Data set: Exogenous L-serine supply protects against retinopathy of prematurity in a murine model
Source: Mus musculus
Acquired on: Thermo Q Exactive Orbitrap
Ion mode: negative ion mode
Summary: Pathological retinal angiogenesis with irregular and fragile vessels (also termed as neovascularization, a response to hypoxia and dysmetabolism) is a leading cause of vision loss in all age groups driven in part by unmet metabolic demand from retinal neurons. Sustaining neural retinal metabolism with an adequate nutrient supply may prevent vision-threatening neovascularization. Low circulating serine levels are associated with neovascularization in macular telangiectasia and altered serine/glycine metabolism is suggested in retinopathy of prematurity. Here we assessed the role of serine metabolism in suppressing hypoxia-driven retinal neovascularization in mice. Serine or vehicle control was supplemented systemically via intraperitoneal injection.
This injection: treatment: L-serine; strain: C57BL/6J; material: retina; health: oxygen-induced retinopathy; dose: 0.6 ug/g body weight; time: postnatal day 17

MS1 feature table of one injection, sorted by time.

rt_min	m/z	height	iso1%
2.71	878.4961	3.5e5	55
2.76	834.5271	2.8e5	60
2.76	885.5479	2.2e5	43
2.76	857.5168	1.7e5	40
2.78	265.0687	1.9e6	8
2.78	531.3017	1.5e6	24
2.78	265.2268	7.4e5	-
2.78	299.1075	2.9e5	-
2.78	266.0705	2.6e5	-
2.78	250.1436	1.9e5	-
2.78	272.1362	1.4e5	-
2.78	834.5051	1.3e5	55
2.78	279.1625	1.1e5	-
2.81	265.1465	3.3e8	13
2.81	283.2630	2.2e6	22
2.81	96.9588	1.2e6	-
2.81	327.2317	8.6e5	20
2.81	264.1390	2.9e5	-
2.81	79.9556	2.6e5	-
2.81	251.1313	2.5e5	-
2.81	95.9504	2.3e5	-
2.81	78.3853	1.5e5	-
2.81	84.7119	1.4e5	-
2.81	79.9546	1.3e5	-
2.81	344.0928	1.2e5	-
2.81	88.4895	1.2e5	-
2.81	866.5529	1.2e5	61
2.81	263.9520	1.1e5	-
2.81	221.9049	1.1e5	-
2.84	255.2320	3.1e6	16
2.84	131.0348	1.2e6	7
2.84	263.1312	1.0e6	10
2.84	303.2316	8.8e5	27
2.84	281.2473	4.6e5	21
2.84	237.1154	3.9e5	-
2.84	90.0085	3.6e5	-
2.84	194.9724	1.8e5	-
2.84	106.0195	1.6e5	-
2.84	372.1949	1.5e5	-
2.84	304.1574	1.5e5	-
